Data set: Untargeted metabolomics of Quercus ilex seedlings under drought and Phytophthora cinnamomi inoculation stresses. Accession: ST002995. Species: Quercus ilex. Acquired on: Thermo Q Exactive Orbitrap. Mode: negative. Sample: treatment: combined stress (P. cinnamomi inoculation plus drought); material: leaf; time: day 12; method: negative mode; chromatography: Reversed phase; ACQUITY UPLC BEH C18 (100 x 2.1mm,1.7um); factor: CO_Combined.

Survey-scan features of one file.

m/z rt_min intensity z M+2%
579.1514 3.91 5.2e8 1 7
403.0645 3.91 9.2e7 1 3
325.0482 3.91 7.8e7 1 30
137.0242 3.91 1.9e7 1 -
116.9284 3.91 1.9e7 - -
577.1347 3.91 1.3e7 1 -
352.0670 3.91 1.0e7 1 -
387.0487 3.92 1.3e8 1 3
336.0804 3.92 1.6e7 - -
287.0560 3.93 1.8e7 - -
357.0589 3.94 1.8e7 1 3
337.0926 3.94 2.7e7 1 2
561.1401 3.99 1.0e7 1 8
405.0498 4.01 2.4e7 1 3
576.1273 4.04 1.2e7 2 -
96.9696 4.07 2.7e7 - -
577.1352 4.09 3.3e7 1 8
401.1090 4.10 5.0e7 1 3
96.9696 4.10 2.3e7 - -
323.1345 4.11 9.8e6 1 3
96.9695 4.14 2.9e7 - -
865.1985 4.15 1.5e7 1 16
188.0353 4.17 8.3e6 1 -
96.9695 4.20 3.3e7 - -
369.0826 4.21 1.8e7 1 3
285.1344 4.22 1.5e7 1 2
453.1039 4.23 9.9e6 1 5
96.9696 4.24 2.5e7 - -
729.1461 4.24 1.9e7 1 12
443.1925 4.28 3.4e7 1 4
437.1092 4.32 3.3e7 1 4
96.9695 4.33 3.0e7 - -
291.0147 4.36 1.2e7 1 2
527.0648 4.38 1.9e7 2 -
415.1246 4.38 9.6e6 1 3
96.9696 4.40 2.9e7 - -
369.0825 4.42 7.9e6 1 3
577.1357 4.46 1.2e8 1 8
425.1668 4.46 4.3e7 1 4
675.1116 4.46 1.0e7 1 8
346.1142 4.47 1.8e7 1 3
371.1347 4.50 2.7e7 1 3
541.1926 4.50 1.7e7 1 -
161.0818 4.50 5.8e7 1 1
305.0699 4.50 1.2e7 1 4
96.9695 4.51 2.9e7 - -
293.1243 4.51 2.0e7 1 2
385.1141 4.54 2.3e7 1 3
289.0719 4.55 3.7e7 1 2
96.9695 4.55 3.1e7 - -
437.1090 4.57 2.7e7 1 4
541.1924 4.57 9.0e6 1 -
96.9695 4.61 3.1e7 - -
469.0048 4.61 1.3e7 1 5
449.1090 4.62 2.1e7 1 5
501.1827 4.64 1.4e7 1 5
151.0399 4.64 8.1e6 - -
382.1142 4.65 8.7e6 1 3
425.1668 4.65 4.6e7 1 4
493.1539 4.65 8.1e6 1 5
323.1346 4.68 1.7e7 1 2
285.1343 4.68 9.1e6 1 2
96.9695 4.69 3.5e7 - -
179.0713 4.70 8.3e7 1 -
261.1344 4.72 1.7e7 1 2
513.1723 4.75 1.3e7 1 5
209.0819 4.75 1.7e7 1 -
96.9695 4.79 3.2e7 - -
327.1085 4.81 2.8e7 1 2
515.1978 4.83 7.7e6 1 5
96.9695 4.84 3.2e7 - -
131.0712 4.89 1.1e8 1 1
541.1928 4.91 1.2e7 1 6
539.1767 4.92 1.4e7 1 -
181.0870 4.93 8.1e7 1 -
131.0712 4.96 3.1e7 - -
493.1927 4.96 7.6e6 1 5
201.1132 4.97 5.0e7 1 1
463.0519 4.97 4.0e7 1 5
587.3070 4.98 8.7e6 1 9
261.1342 4.98 1.6e7 1 1
431.1922 4.99 3.1e8 1 4
499.1799 4.99 4.4e7 1 5
483.1636 4.99 2.4e7 1 4
421.1634 4.99 1.8e7 1 31
96.9695 4.99 2.4e7 - -
163.0400 5.02 4.4e7 1 1
539.1767 5.03 1.5e7 1 6
239.0924 5.03 9.9e6 1 -
515.1978 5.05 2.2e7 1 5
441.0826 5.05 2.0e7 1 5
96.9696 5.06 2.7e7 - -
507.1690 5.06 1.6e7 1 4
491.1537 5.06 9.7e6 1 4
439.1824 5.07 1.2e8 1 4
371.0983 5.07 4.9e7 1 3
463.0516 5.07 8.9e6 1 5
443.1558 5.08 2.5e7 1 4
199.0975 5.10 8.9e6 1 -
431.1923 5.11 2.7e7 1 3
591.1507 5.12 9.2e6 1 9
96.9695 5.12 3.1e7 - -
433.1139 5.13 9.1e6 1 4
461.1667 5.15 3.0e7 1 5
206.0822 5.15 1.2e7 1 -
385.1141 5.16 2.3e7 1 3
96.9695 5.18 3.2e7 - -
199.0976 5.20 4.2e7 1 1
303.0509 5.21 1.1e7 1 2
165.0556 5.22 8.0e6 1 -
363.1197 5.22 7.9e6 1 -
96.9695 5.23 3.0e7 - -
513.1721 5.24 1.3e7 1 6
163.0400 5.25 1.4e7 1 -
203.1289 5.25 3.7e7 1 1
433.1138 5.25 9.5e6 1 4
201.1133 5.29 2.3e7 1 -
415.1246 5.29 1.8e7 1 4
431.1922 5.31 1.8e7 1 3
479.0832 5.32 2.8e7 1 5
537.1976 5.32 2.7e7 1 6
433.1137 5.34 1.1e7 1 4
337.1267 5.35 1.8e7 1 2
248.9603 5.35 1.7e7 1 -
259.1105 5.35 1.0e7 1 30
567.2080 5.35 8.5e6 1 8
269.1395 5.36 3.6e8 1 1
96.9695 5.36 3.6e7 - -
100.9335 5.36 9.9e6 - -
113.9888 5.36 9.3e6 - -
116.9284 5.36 2.7e7 - -
485.1876 5.36 1.5e7 1 5
167.0348 5.38 1.3e8 1 1
281.0277 5.39 1.5e7 1 1
363.1448 5.39 1.5e7 1 -
189.0768 5.40 3.7e7 1 1
257.0643 5.40 1.5e7 1 30
113.0607 5.40 1.4e7 1 -
157.0505 5.40 1.1e7 1 -
115.0399 5.40 9.4e6 1 -
431.1920 5.40 9.3e6 1 3
85.0658 5.41 1.6e7 1 -
385.1140 5.42 2.7e7 1 3
203.1289 5.44 3.4e7 1 1
597.2189 5.45 2.7e7 1 8
551.2126 5.45 1.1e7 1 8
615.0993 5.47 5.3e7 1 8
611.2343 5.48 1.5e7 1 7
565.2290 5.49 4.3e7 1 7
96.9696 5.50 2.7e7 - -
248.9604 5.50 1.9e7 1 1
96.9695 5.53 2.8e7 - -
463.1824 5.53 8.2e6 1 4
477.0674 5.54 1.1e7 1 6
359.1346 5.55 9.5e6 1 3
100.9335 5.58 8.1e6 - -
537.2185 5.58 1.3e7 1 5
433.0414 5.59 8.1e7 1 4
391.1612 5.60 4.6e7 1 3
497.3345 5.60 8.5e6 1 6
503.1408 5.60 1.7e7 1 6
459.1484 5.61 1.2e7 1 -
445.1706 5.61 8.7e6 1 -
377.1815 5.62 1.2e7 1 3
248.9604 5.64 2.2e7 1 1
96.9695 5.65 2.7e7 - -
495.2084 5.65 1.2e7 1 6
551.2133 5.65 9.7e6 1 -
269.1395 5.66 2.7e7 1 1
525.2186 5.67 3.1e7 1 5
569.1873 5.70 1.6e7 1 8
96.9695 5.71 2.6e7 - -
567.2080 5.71 8.9e6 1 5
359.1346 5.73 1.0e7 1 2
551.2134 5.74 3.3e7 1 8
505.2076 5.74 1.3e7 1 -
441.1765 5.74 8.4e6 1 5
463.0886 5.74 6.0e7 1 5
365.1813 5.74 8.6e6 1 3
96.9696 5.77 2.5e7 - -
447.0572 5.78 5.1e7 1 -
287.0561 5.78 1.2e7 1 2
100.9335 5.79 8.4e6 - -
583.2604 5.81 1.2e7 1 8
463.0887 5.81 1.4e8 1 4
577.0809 5.81 1.2e7 1 7
531.0752 5.81 7.7e6 1 -
300.9989 5.83 4.5e7 1 2
433.2078 5.83 8.4e6 1 4
537.1977 5.84 2.1e7 1 6
435.1297 5.87 3.4e7 1 4
361.1503 5.87 7.7e6 1 3
553.2500 5.88 1.9e7 1 7
493.0989 5.88 7.8e6 1 6
579.2079 5.90 1.4e7 1 6
459.1484 5.92 9.5e6 1 -
345.1554 5.92 6.9e7 1 2
467.1669 5.92 1.1e7 1 6
355.1484 5.93 7.7e6 1 3
509.2236 5.93 2.9e7 1 3
571.2181 5.93 1.8e7 1 7
577.2111 5.93 9.9e6 1 -
393.1766 5.95 1.7e7 1 4
137.0243 5.95 1.1e7 1 -
567.2655 5.95 1.0e7 1 6
461.1642 5.95 8.3e6 1 3
599.1042 5.97 3.8e7 1 7
433.0776 5.97 3.1e7 1 4
449.2031 5.98 5.2e7 1 4
377.1815 6.02 9.3e6 1 4
100.9335 6.02 8.7e6 - -
96.9695 6.05 2.6e7 - -
471.1871 6.05 1.6e7 1 4
449.2032 6.07 4.7e7 1 4
431.1922 6.08 9.3e6 1 -
423.1508 6.08 1.3e7 1 4
499.1799 6.08 9.1e6 1 -
433.2080 6.09 3.4e7 1 4
501.1962 6.10 1.3e7 1 4
447.0932 6.10 1.1e7 1 5
610.4186 6.11 4.0e7 1 7
567.2656 6.11 2.1e7 1 7
629.1147 6.11 2.8e7 1 9
96.9696 6.11 2.2e7 - -
429.1765 6.13 8.1e6 1 -
547.2394 6.15 1.4e7 1 6
549.1223 6.15 9.8e6 1 6
447.0569 6.16 2.3e7 1 5
571.2181 6.18 1.5e7 1 7
483.1851 6.19 6.7e7 1 4
415.1976 6.19 1.6e8 1 4
479.2134 6.20 1.1e7 1 4
551.2134 6.21 5.3e7 1 7
203.1289 6.21 9.9e6 1 -
503.1771 6.21 7.7e6 1 4
619.2005 6.21 7.8e6 1 7
447.0936 6.23 6.4e7 1 5
100.9335 6.23 9.3e6 - -
539.2132 6.24 1.2e7 1 6
547.2395 6.25 3.0e7 1 6
615.2268 6.25 1.6e7 1 -
537.2550 6.28 1.8e7 1 7
347.1709 6.28 1.0e7 1 2
477.1041 6.30 5.1e7 1 5
507.1140 6.30 1.7e7 1 6
555.2076 6.30 1.2e7 1 5
96.9695 6.31 2.5e7 - -
100.9335 6.32 9.8e6 - -
483.1850 6.35 3.9e7 1 4
415.1977 6.35 8.1e7 1 4
241.1081 6.38 1.3e7 1 -
96.9695 6.38 2.7e7 - -
461.0727 6.40 2.7e7 1 5
100.9335 6.40 1.4e7 - -
112.9855 6.40 3.8e8 - -
183.1025 6.40 1.5e8 1 -
116.9284 6.40 2.3e7 - -
587.2345 6.41 4.3e7 1 7
315.1449 6.41 3.3e7 1 2
655.2218 6.41 1.0e7 1 8
555.2078 6.41 9.4e6 1 -
197.0818 6.43 2.2e8 1 1
153.0920 6.43 5.4e7 1 1
219.0637 6.44 2.2e7 1 -
187.0975 6.45 9.9e6 1 -
315.0146 6.46 8.8e6 1 3
431.1922 6.48 1.4e7 1 4
499.1799 6.48 1.2e7 1 4
377.1815 6.49 1.1e7 1 3
791.4900 6.51 2.9e7 1 12
723.5040 6.51 2.6e8 1 10
713.4736 6.51 1.6e7 1 36
775.4738 6.51 1.1e7 1 9
80.3920 6.51 8.7e6 - -
183.1025 6.53 7.4e7 1 -
287.1500 6.54 1.7e8 1 2
309.1318 6.55 1.3e7 1 2
571.2393 6.59 8.2e6 1 6
421.2806 6.59 7.7e6 1 -
507.2442 6.63 1.4e7 1 5
100.9335 6.63 1.1e7 - -
609.1248 6.65 1.4e7 1 8
489.1038 6.67 1.4e7 1 5
521.2235 6.68 1.2e7 1 37
497.1665 6.70 2.8e7 1 5
155.1077 6.71 5.9e7 1 -
221.0794 6.71 1.9e7 1 -
199.0975 6.71 1.6e8 1 1
157.0869 6.71 1.3e7 1 -
243.1237 6.72 3.4e7 1 1
100.9335 6.74 1.1e7 - -
517.1925 6.77 4.4e7 1 5
553.2289 6.77 1.6e7 1 6
417.1765 6.77 1.0e7 1 3
585.1800 6.77 1.0e7 1 6
491.2838 6.79 9.3e6 1 4
836.5887 6.80 1.7e8 1 14
904.5741 6.80 1.4e7 1 15
185.1182 6.81 2.6e7 1 -
826.5580 6.81 9.3e6 - -
521.2600 6.82 8.8e6 1 6
573.1798 6.92 1.4e7 - -
505.1933 6.92 7.0e7 1 5
495.1505 6.94 1.1e7 1 -
100.9335 6.98 1.2e7 - -
573.1798 7.01 1.6e7 1 -
949.6709 7.02 3.3e7 1 18
491.2838 7.02 9.3e6 1 -
423.2963 7.02 8.0e6 1 4
507.2085 7.02 1.1e7 1 -
593.1298 7.03 1.0e7 1 9
183.1025 7.07 2.4e7 1 -
569.2602 7.08 3.6e7 1 7
223.1338 7.09 8.7e6 - -
267.1239 7.10 6.5e7 1 1
481.1715 7.10 1.7e7 1 5
519.2080 7.11 3.0e7 1 6
587.1955 7.11 1.0e7 1 6
477.1977 7.13 2.3e7 1 4
100.9335 7.14 1.3e7 - -
491.2135 7.21 2.0e7 1 5
373.1501 7.23 1.2e7 1 4
112.9855 7.25 3.8e8 - -
493.2296 7.28 1.5e8 1 5
561.2162 7.28 3.3e7 1 6
96.9695 7.32 2.2e7 - -
100.9335 7.33 1.4e7 - -
625.2862 7.34 1.1e7 1 -
595.2759 7.35 6.4e7 1 8
507.2080 7.36 4.1e8 1 5
559.1792 7.36 1.4e7 1 -
575.1957 7.37 7.4e7 1 6
497.1796 7.37 8.1e6 1 29
112.9855 7.40 3.7e8 1 -
100.9335 7.40 1.3e7 - -
559.2006 7.40 1.2e7 1 -
491.2135 7.40 3.3e7 1 -
384.9350 7.41 7.7e6 1 -
96.9695 7.42 2.0e7 - -
507.2081 7.45 3.4e8 1 5
561.2164 7.45 9.7e7 1 6
575.1954 7.45 6.2e7 1 6
497.1796 7.45 7.9e6 1 32
112.9855 7.45 3.5e8 - -
493.2295 7.45 3.4e8 1 5
447.2223 7.45 2.5e7 1 5
461.2028 7.45 1.2e7 1 4
545.2001 7.45 1.2e7 1 6
579.1746 7.45 8.4e6 1 12
483.2003 7.45 7.8e6 1 32
96.9695 7.46 1.4e7 - -
100.9335 7.46 1.1e7 - -
269.1395 7.48 5.4e7 1 1
647.3282 7.48 1.3e7 1 10
633.3489 7.48 2.2e7 1 9
185.1182 7.49 2.7e8 1 -
253.1057 7.50 2.5e7 1 2
100.9335 7.50 1.2e7 - -
321.0928 7.50 9.4e6 1 2
267.1237 7.56 9.9e6 1 -
521.2236 7.57 1.7e7 1 5
635.1403 7.59 1.5e7 1 9
507.2442 7.63 1.0e7 1 4
267.1237 7.64 1.5e7 1 2
375.1659 7.68 1.4e7 1 3
130.9440 7.68 1.0e7 - -
509.2234 7.69 1.2e7 1 4
100.9335 7.74 1.7e7 - -
495.1872 7.77 7.9e6 1 6
130.9440 7.78 1.1e7 - -
405.2856 7.78 9.7e6 1 -
361.1868 7.80 3.1e7 1 3
615.3019 7.81 8.4e6 1 7
461.2393 7.82 1.3e7 1 4
130.9440 7.86 1.0e7 - -
130.9440 7.89 1.2e7 - -
407.3015 7.98 2.8e7 1 4
130.9440 7.98 1.2e7 - -
475.2888 7.98 9.5e6 1 4
130.9440 8.00 1.1e7 - -
100.9335 8.04 2.1e7 - -
130.9440 8.04 1.2e7 - -
113.9887 8.05 9.2e6 - -
242.1762 8.07 8.7e6 1 -
130.9441 8.08 1.2e7 - -
113.9888 8.08 9.2e6 - -
100.9335 8.08 2.1e7 - -
130.9440 8.12 1.1e7 - -
113.9887 8.16 8.8e6 - -
130.9440 8.17 1.2e7 - -
100.9335 8.19 2.3e7 1 -
130.9440 8.19 1.3e7 - -
130.9440 8.20 1.2e7 - -
130.9440 8.25 1.2e7 - -
113.9887 8.26 9.2e6 - -
405.2856 8.27 9.6e6 1 3
96.9696 8.29 2.2e7 - -
130.9440 8.31 1.3e7 1 -
331.2488 8.33 1.4e7 1 2
113.9887 8.34 9.3e6 - -
